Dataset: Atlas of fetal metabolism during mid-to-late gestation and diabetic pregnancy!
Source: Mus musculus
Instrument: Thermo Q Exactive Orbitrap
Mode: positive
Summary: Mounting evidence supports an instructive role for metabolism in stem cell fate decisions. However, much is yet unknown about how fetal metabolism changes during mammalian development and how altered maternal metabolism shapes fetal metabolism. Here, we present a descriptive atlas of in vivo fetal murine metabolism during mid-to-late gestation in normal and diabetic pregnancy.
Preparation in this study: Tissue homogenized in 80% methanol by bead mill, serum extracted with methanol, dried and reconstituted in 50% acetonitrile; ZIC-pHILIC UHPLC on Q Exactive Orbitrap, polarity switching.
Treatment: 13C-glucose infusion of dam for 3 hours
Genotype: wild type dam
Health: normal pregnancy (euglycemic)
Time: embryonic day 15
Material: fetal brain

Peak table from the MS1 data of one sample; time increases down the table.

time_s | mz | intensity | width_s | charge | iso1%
1310 | 119.039 | 1.2e5 | 213 | - | -
1310 | 212.105 | 5.5e4 | 186 | - | -
1310 | 212.012 | 4.6e4 | 90 | - | -
1310 | 95.040 | 1.2e4 | 173 | - | -
1310 | 215.102 | 8.5e3 | 207 | - | -
1310 | 118.005 | 7.3e3 | 148 | - | -
1310 | 133.086 | 6.9e3 | 213 | - | -
1310 | 200.950 | 6.9e3 | 145 | - | -
1310 | 277.972 | 5.6e3 | 103 | - | -
1310 | 112.051 | 5.1e3 | 37 | - | -
1310 | 156.990 | 4.8e3 | 34 | - | -
1310 | 257.966 | 4.8e3 | 68 | - | -
1310 | 272.257 | 4.2e3 | 31 | - | -
1310 | 276.053 | 4.1e3 | 58 | - | -
1314 | 304.954 | 7.0e3 | 113 | - | -
1314 | 278.927 | 6.7e3 | 141 | - | -
1314 | 281.969 | 6.6e3 | 134 | - | -
1314 | 201.972 | 6.1e3 | 141 | - | -
1314 | 101.060 | 5.6e3 | 180 | - | -
1314 | 197.153 | 5.2e3 | 90 | - | -
1314 | 154.086 | 4.8e3 | 31 | - | -
1317 | 139.029 | 1.1e4 | 169 | - | -
1317 | 199.979 | 9.3e3 | 155 | - | -
1317 | 155.990 | 6.6e3 | 148 | - | -
1317 | 288.195 | 5.2e3 | 58 | - | -
1317 | 437.896 | 5.0e3 | 114 | - | -
1317 | 189.123 | 4.7e3 | 37 | - | -
1321 | 164.066 | 1.5e5 | 207 | - | -
1321 | 97.992 | 3.9e4 | 179 | - | -
1321 | 195.982 | 3.6e4 | 165 | - | -
1321 | 163.029 | 1.9e4 | 217 | - | -
1321 | 203.006 | 1.2e4 | 152 | - | -
1321 | 162.045 | 1.2e4 | 213 | - | -
1321 | 260.997 | 1.1e4 | 152 | - | -
1321 | 203.993 | 1.1e4 | 152 | - | -
1321 | 222.946 | 8.8e3 | 155 | - | -
1321 | 162.070 | 8.1e3 | 190 | - | -
1321 | 218.984 | 8.0e3 | 152 | - | -
1321 | 263.960 | 6.4e3 | 128 | - | -
1321 | 384.904 | 5.9e3 | 138 | - | -
1321 | 392.286 | 5.5e3 | 65 | - | -
1321 | 196.125 | 4.8e3 | 51 | - | -
1324 | 166.046 | 8.7e4 | 220 | 1 | 13
1324 | 212.178 | 4.9e4 | 27 | - | -
1324 | 273.959 | 4.6e4 | 172 | - | -
1324 | 142.005 | 2.9e4 | 162 | - | -
1324 | 173.016 | 2.7e4 | 155 | - | -
1324 | 250.993 | 2.6e4 | 172 | - | -
1324 | 121.019 | 2.3e4 | 213 | - | -
1324 | 247.982 | 2.0e4 | 148 | - | -
1324 | 274.943 | 1.4e4 | 175 | - | -
1324 | 125.038 | 1.4e4 | 189 | - | -
1324 | 212.111 | 1.3e4 | 190 | - | -
1324 | 245.019 | 1.1e4 | 148 | - | -
1324 | 174.013 | 9.3e3 | 141 | - | -
1324 | 325.959 | 8.5e3 | 145 | - | -
1324 | 274.958 | 7.0e3 | 144 | - | -
1324 | 206.102 | 5.9e3 | 159 | - | -
1324 | 341.937 | 5.8e3 | 100 | - | -
1324 | 373.944 | 5.5e3 | 89 | - | -
1324 | 205.118 | 5.4e3 | 37 | - | -
1324 | 226.107 | 4.8e3 | 41 | - | -
1324 | 174.076 | 4.1e3 | 34 | - | -
1327 | 198.000 | 3.1e4 | 189 | - | -
1327 | 180.044 | 3.1e4 | 216 | - | -
1327 | 195.977 | 2.3e4 | 144 | - | -
1327 | 219.971 | 8.8e3 | 145 | - | -
1327 | 271.089 | 7.6e3 | 148 | - | -
1327 | 299.955 | 5.1e3 | 45 | - | -
1327 | 191.027 | 4.7e3 | 38 | - | -
1327 | 335.906 | 4.4e3 | 51 | - | -
1327 | 125.096 | 4.2e3 | 61 | - | -
1327 | 299.257 | 4.1e3 | 21 | - | -
1327 | 184.056 | 3.9e3 | 68 | - | -
1331 | 282.972 | 1.9e4 | 162 | - | -
1331 | 233.967 | 1.4e4 | 165 | - | -
1331 | 224.941 | 6.2e3 | 138 | - | -
1331 | 223.050 | 5.9e3 | 183 | - | -
1331 | 125.019 | 5.6e3 | 110 | - | -
1331 | 332.052 | 5.6e3 | 114 | - | -
1331 | 206.138 | 5.4e3 | 162 | - | -
1331 | 217.006 | 5.2e3 | 103 | - | -
1331 | 171.120 | 5.0e3 | 169 | - | -
1331 | 152.070 | 4.7e3 | 31 | - | -
1331 | 169.097 | 4.6e3 | 34 | - | -
1334 | 212.130 | 5.3e4 | 68 | - | -
1334 | 277.957 | 8.7e3 | 158 | - | -
1334 | 282.924 | 7.5e3 | 141 | - | -
1334 | 375.924 | 5.7e3 | 75 | - | -
1334 | 536.163 | 4.8e3 | 68 | - | -
1341 | 212.175 | 3.8e4 | 20 | - | -
1341 | 251.977 | 1.7e4 | 182 | - | -
1341 | 178.099 | 6.5e3 | 113 | - | -
1341 | 137.081 | 5.2e3 | 103 | - | -
1341 | 275.057 | 4.3e3 | 34 | - | -
1345 | 166.064 | 2.2e4 | 210 | - | -
1345 | 140.997 | 1.6e4 | 220 | - | -
1345 | 168.043 | 1.4e4 | 203 | - | -
1345 | 216.047 | 8.6e3 | 152 | - | -
1345 | 337.939 | 8.1e3 | 145 | - | -
